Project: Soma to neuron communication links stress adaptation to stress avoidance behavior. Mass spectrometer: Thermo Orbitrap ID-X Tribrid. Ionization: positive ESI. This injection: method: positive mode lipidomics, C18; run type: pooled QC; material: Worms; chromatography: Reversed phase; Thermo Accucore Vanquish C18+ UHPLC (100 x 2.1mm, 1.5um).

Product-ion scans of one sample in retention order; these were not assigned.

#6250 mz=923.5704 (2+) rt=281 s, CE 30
tall, > 50 % | 216.1228	923.5703
medium, 10–50 % | 166.1587	184.0733	202.1068	285.1811	298.2009	391.7436	485.2849	499.3010	533.3322	581.3788	715.9597	716.4623	782.4791	817.0149	982.5835	1265.7628	1548.9479	1549.9635
short, ≤ 10 % | 367.2586	675.4236

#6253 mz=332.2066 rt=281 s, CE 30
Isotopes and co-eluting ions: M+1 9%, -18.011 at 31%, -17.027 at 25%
tall, > 50 % | 77.0304	88.1119	95.2040	196.6477	224.5665	272.6214
medium, 10–50 % | 113.0103

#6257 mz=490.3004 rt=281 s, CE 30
tall, > 50 % | 59.0604	362.1891	418.2524	474.3152
medium, 10–50 % | 88.1116	101.0146	242.8796	485.4147

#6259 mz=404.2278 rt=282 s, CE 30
tall, > 50 % | 88.1121
medium, 10–50 % | 54.9385	59.0363	77.0114	97.0642	143.0945	215.2527	291.0259

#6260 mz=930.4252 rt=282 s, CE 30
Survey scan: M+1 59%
tall, > 50 % | 119.0851	885.3681
medium, 10–50 % | 184.0723	571.1676	649.2150	689.2401	767.2908	807.3214
short, ≤ 10 % | 611.1962	644.4976	729.2759	886.3694

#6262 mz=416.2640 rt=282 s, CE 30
tall, > 50 % | 88.1121
medium, 10–50 % | 99.1326	102.1276	119.0853

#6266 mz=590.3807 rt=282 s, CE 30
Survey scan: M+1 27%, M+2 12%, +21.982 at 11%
tall, > 50 % | 113.0596	210.0536	322.1053	437.3605
medium, 10–50 % | 67.0337

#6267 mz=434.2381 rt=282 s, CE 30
tall, > 50 % | 88.1118	99.0437
medium, 10–50 % | 166.1010	169.0867

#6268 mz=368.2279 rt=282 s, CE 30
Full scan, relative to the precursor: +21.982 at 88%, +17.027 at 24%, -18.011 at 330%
tall, > 50 % | 74.7095	89.4966	94.7499	187.5283	245.4897	314.6207

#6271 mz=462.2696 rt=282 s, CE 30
tall, > 50 % | 54.0257	88.1119	102.1278	113.0595	202.1072	268.2366

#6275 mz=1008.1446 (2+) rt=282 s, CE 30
tall, > 50 % | 216.1228	1008.1458
medium, 10–50 % | 166.1590	184.1694	202.1075	284.1871	285.1815	298.2011	367.2599	385.2692	499.3013	759.4962	857.5454	858.0565	1719.0795
short, ≤ 10 % | 485.2861	568.3638	617.9075	1151.7177	1434.9185	1435.9120	1718.0790

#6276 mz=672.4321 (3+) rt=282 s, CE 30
tall, > 50 % | 216.1228	672.4344
medium, 10–50 % | 184.1699	202.1071	284.1856	284.6843	285.1819	325.7237	334.7291	375.7676	426.2726	432.7838	476.3162	476.8180	485.2861	533.3321	567.3645	572.0362	601.0575	859.5483	860.0443	868.5565

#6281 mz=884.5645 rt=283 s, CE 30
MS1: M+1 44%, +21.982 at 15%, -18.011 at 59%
tall, > 50 % | 119.0853	184.0732
medium, 10–50 % | 571.1645	649.2116	689.2430	767.2895	807.3216
short, ≤ 10 % | 377.0574	455.1032	495.1341	611.2003	613.3865	729.2725	884.5643

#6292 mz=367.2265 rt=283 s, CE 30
tall, > 50 % | 339.2312
medium, 10–50 % | 123.0406	171.1570	221.9167	361.1093

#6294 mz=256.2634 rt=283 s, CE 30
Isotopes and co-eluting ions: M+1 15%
tall, > 50 % | 256.2634
medium, 10–50 % | 52.7944	65.9416	84.8145	87.8134	88.1710	109.4212	128.5272	193.1223	197.6335

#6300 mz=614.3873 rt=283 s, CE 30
tall, > 50 % | 89.0595	133.0861
medium, 10–50 % | 119.0855	212.0443	318.1018	440.0033

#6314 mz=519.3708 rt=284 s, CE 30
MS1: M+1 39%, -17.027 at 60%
tall, > 50 % | 59.0604	362.1890
medium, 10–50 % | 84.0416	88.1121	111.9173	418.2515

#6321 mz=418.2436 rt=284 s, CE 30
tall, > 50 % | 88.1118
medium, 10–50 % | 68.5886	79.4178	127.4858	180.3051	265.7710	362.3709

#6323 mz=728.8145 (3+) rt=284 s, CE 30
tall, > 50 % | 728.8149
medium, 10–50 % | 184.0728	184.1691	202.1076	285.1812	325.7211	334.7278	375.7647	376.2669	476.3165	476.8201	517.3557	617.9047	618.4090	628.4156	628.7543	629.0869	695.4496	695.7825	868.5495	1001.1434	1151.7307

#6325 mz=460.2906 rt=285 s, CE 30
tall, > 50 % | 88.1119	119.0854
medium, 10–50 % | 74.7538	145.6896	275.7003

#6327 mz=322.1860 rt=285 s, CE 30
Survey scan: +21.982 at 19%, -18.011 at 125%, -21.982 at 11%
tall, > 50 % | 51.6644	61.3186	65.8329	96.6223

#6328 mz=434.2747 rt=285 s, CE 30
tall, > 50 % | 74.0964	88.1116
medium, 10–50 % | 70.9810	97.0647	184.0728	290.7223	382.1714	393.9873

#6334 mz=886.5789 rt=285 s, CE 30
tall, > 50 % | 184.0731
medium, 10–50 % | 119.0853
short, ≤ 10 % | 119.0950	120.0888	124.9996	185.0766	369.1398	377.0503	649.2112	650.2137	689.2337	690.2441	730.2794	768.2974	808.3306

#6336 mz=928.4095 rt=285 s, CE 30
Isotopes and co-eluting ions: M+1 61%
tall, > 50 % | 184.0723
medium, 10–50 % | 383.0215	493.0414	653.5115

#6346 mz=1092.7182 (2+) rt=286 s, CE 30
tall, > 50 % | 184.1696	1092.7289
medium, 10–50 % | 166.1588	202.1073	285.1810	385.2694	467.3511	668.4481	901.0828	901.5883	942.1254	942.6271	943.1262	1043.1724	1718.0997	1719.1038	2002.2808
short, ≤ 10 % | 302.1956	367.2588	658.9426	800.5325	2001.2516

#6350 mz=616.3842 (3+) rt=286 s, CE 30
tall, > 50 % | 216.1229	616.3834
medium, 10–50 % | 202.1072	217.1275	284.1855	284.6831	285.1833	298.2014	391.7433	392.2447	432.7820	485.2854	499.3006	533.3320	533.8391	544.6734	545.0074	545.3460	699.4093	774.9811	775.4738	982.5856

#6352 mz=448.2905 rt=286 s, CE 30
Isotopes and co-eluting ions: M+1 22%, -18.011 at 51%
tall, > 50 % | 88.1118
medium, 10–50 % | 59.0603	155.0142	256.0646

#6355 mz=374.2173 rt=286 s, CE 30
tall, > 50 % | 59.0603	74.0961	88.1121
medium, 10–50 % | 52.2758	65.4381	229.3658

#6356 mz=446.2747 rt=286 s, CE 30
tall, > 50 % | 88.1121
medium, 10–50 % | 101.9268	116.9571	178.9111	369.9985	388.0665

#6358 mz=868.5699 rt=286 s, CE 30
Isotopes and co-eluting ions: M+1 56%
tall, > 50 % | 184.0731
short, ≤ 10 % | 184.0421	185.0762	685.4844	868.5614

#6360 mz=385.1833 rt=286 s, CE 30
tall, > 50 % | 88.1122	97.0652	109.0650	109.1003	116.0500	167.0965	238.9373	286.8502	302.0205

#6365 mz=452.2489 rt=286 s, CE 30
tall, > 50 % | 120.0571	123.0806	123.1163	131.9927

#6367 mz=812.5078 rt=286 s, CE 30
tall, > 50 % | 184.0731
short, ≤ 10 % | 86.0962	185.0772

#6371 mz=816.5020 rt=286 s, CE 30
tall, > 50 % | 184.0731
short, ≤ 10 % | 86.0963	798.5598

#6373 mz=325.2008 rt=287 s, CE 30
tall, > 50 % | 63.0502	66.9447	115.9580	121.1008

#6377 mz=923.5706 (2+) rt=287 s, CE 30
tall, > 50 % | 216.1228	923.5715
medium, 10–50 % | 166.1587	202.1075	285.1817	298.2013	391.7438	485.2869	499.3011	533.3329	674.9200	816.5115	817.0136	982.5854	1265.7692	1548.9424	1549.9460
short, ≤ 10 % | 574.3753	581.3809	699.4083	715.9586	782.4778

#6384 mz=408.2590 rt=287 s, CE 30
tall, > 50 % | 97.0645	113.0609	122.8839	150.1427	236.9542	278.9608

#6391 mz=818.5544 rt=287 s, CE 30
tall, > 50 % | 184.0731
short, ≤ 10 % | 86.0962

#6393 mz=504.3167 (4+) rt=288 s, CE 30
tall, > 50 % | 202.1076	216.1230	284.6841	285.1841	334.7277
medium, 10–50 % | 184.1334	184.1698	250.6565	284.1851	378.9142	412.6076	426.2797	450.6255	451.0426	451.5472	485.2902	576.3727	585.3766	806.1927	1089.1669

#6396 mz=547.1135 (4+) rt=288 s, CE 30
tall, > 50 % | 334.7286	547.1130
medium, 10–50 % | 153.6195	159.0652	160.9779	284.6832	394.5949	412.6014	507.0034	521.8372	522.3453	585.3797	775.9880	1163.2522	1211.0579	1227.4500

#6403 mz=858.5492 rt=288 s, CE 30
tall, > 50 % | 184.0731
short, ≤ 10 % | 124.9995	185.0765	629.4173	675.4575	753.4078

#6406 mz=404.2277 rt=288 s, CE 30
tall, > 50 % | 88.1122	123.1163
medium, 10–50 % | 74.0958	88.8823	123.8547	193.1396	202.1072	318.2185

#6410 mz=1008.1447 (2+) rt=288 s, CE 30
tall, > 50 % | 1008.1458
medium, 10–50 % | 166.1587	184.1693	202.1072	216.1227	285.1810	298.2005	385.2689	499.3009	759.9925	858.0519	901.5849
short, ≤ 10 % | 284.1861	367.2594	485.2855	759.4956	800.5380	801.0358	817.0104	901.0881	1434.9191	1719.0841

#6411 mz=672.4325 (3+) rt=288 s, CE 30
tall, > 50 % | 672.4329
medium, 10–50 % | 184.1694	202.1071	216.1229	284.1857	284.6838	285.1826	325.7236	334.7275	375.7682	426.2735	432.7817	476.3172	485.2832	533.3298	601.0587	601.3918	601.7279	768.4614	860.0486	868.5469	982.5809

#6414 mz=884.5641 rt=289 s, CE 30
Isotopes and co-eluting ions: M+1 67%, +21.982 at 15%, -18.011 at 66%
tall, > 50 % | 184.0731
short, ≤ 10 % | 184.0425	701.4744

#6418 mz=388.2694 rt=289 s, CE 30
tall, > 50 % | 88.1116
medium, 10–50 % | 59.0603	111.0797	173.1460

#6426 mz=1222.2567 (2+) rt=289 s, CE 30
tall, > 50 % | 1222.2610
medium, 10–50 % | 184.1694	202.1081	216.1230	285.1813	298.2023	367.2590
short, ≤ 10 % | 188.3389	217.1273	225.5894	286.1824	302.1897	385.2716	499.2982	517.3615	819.4080	1071.6492	1172.2406	1467.7195	1671.8810

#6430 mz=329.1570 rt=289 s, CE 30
tall, > 50 % | 113.9243	137.0582	329.1576
medium, 10–50 % | 59.0601	224.1517

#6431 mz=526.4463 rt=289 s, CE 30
tall, > 50 % | 89.0593	133.0854	426.3603	526.4512
medium, 10–50 % | 57.9305	78.0293	88.1118	177.1121	326.3067

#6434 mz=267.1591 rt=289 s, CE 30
tall, > 50 % | 66.9685	109.0645	123.0799	127.8309	169.0865	267.1560

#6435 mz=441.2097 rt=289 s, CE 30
tall, > 50 % | 59.0603	79.0732	100.8786	123.0426	126.0288	297.2943	388.1955	400.4591

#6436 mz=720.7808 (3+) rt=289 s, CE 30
tall, > 50 % | 184.0728	720.7840
medium, 10–50 % | 186.4219	216.1223	243.3645	246.1345	284.6812	325.7223	329.3925	346.1411	350.5707	447.7844	533.3344	639.0739	639.7332	1158.5471	1706.9136	1846.7733

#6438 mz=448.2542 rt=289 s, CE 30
tall, > 50 % | 88.1119
medium, 10–50 % | 59.0605	137.9696	396.0347

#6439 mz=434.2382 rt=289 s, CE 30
tall, > 50 % | 59.0602	88.1119	97.0645
medium, 10–50 % | 74.0964	418.1751

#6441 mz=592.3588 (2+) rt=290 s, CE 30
tall, > 50 % | 216.1233	574.3708	574.8748
medium, 10–50 % | 123.1163	166.1593	184.0725	202.1069	284.1853	366.7624	367.2619	439.3780	467.3137	485.2881	699.4135	768.4689	850.5438	876.4232	982.5842	983.5807
short, ≤ 10 % | 236.4337	391.7430	567.3679

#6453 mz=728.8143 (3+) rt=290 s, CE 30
tall, > 50 % | 184.0733
medium, 10–50 % | 476.3149	728.8142
short, ≤ 10 % | 184.1699	202.1086	284.1870	375.7635	476.8178	485.2921	517.3591	617.9071	628.4203	695.4512	695.7930	696.1185	860.0403	868.5522	1151.7267	1178.4095	1424.2947	1817.7361	2079.9717

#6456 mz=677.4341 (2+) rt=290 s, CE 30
tall, > 50 % | 658.9456	659.4455
medium, 10–50 % | 166.1588	184.1697	202.1074	367.2604	476.3184	508.3503	659.9459	677.4401	1151.7347	1152.7394
short, ≤ 10 % | 184.0733	284.1866	325.7232	375.7650	476.8167	485.2853	508.8543	768.4638	850.5287	868.5512

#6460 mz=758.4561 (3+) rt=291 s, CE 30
tall, > 50 % | 184.0731
medium, 10–50 % | 202.1078	216.1228	285.1841	617.4758	687.4228	758.4479
short, ≤ 10 % | 166.1595	262.6039	284.1860	298.2010	391.7413	485.2866	533.3351	533.8392	605.3535	687.0831	687.7583	699.4027	768.4651	988.5936	989.0815

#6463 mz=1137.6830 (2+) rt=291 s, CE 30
tall, > 50 % | 216.1226	1137.6809
medium, 10–50 % | 166.1586	202.1064	285.1812	298.2015	485.2854	499.3026	1030.6285
short, ≤ 10 % | 284.1870	360.1640	367.2592	500.2995	581.3829	782.4807	889.0248	1030.1240	1031.1202	1409.8046	1693.0031	1976.1217	1977.1831

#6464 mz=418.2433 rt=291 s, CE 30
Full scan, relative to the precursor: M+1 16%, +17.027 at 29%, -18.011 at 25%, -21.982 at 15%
tall, > 50 % | 50.5941	57.8766	59.0604	64.4547	88.1122	120.6834
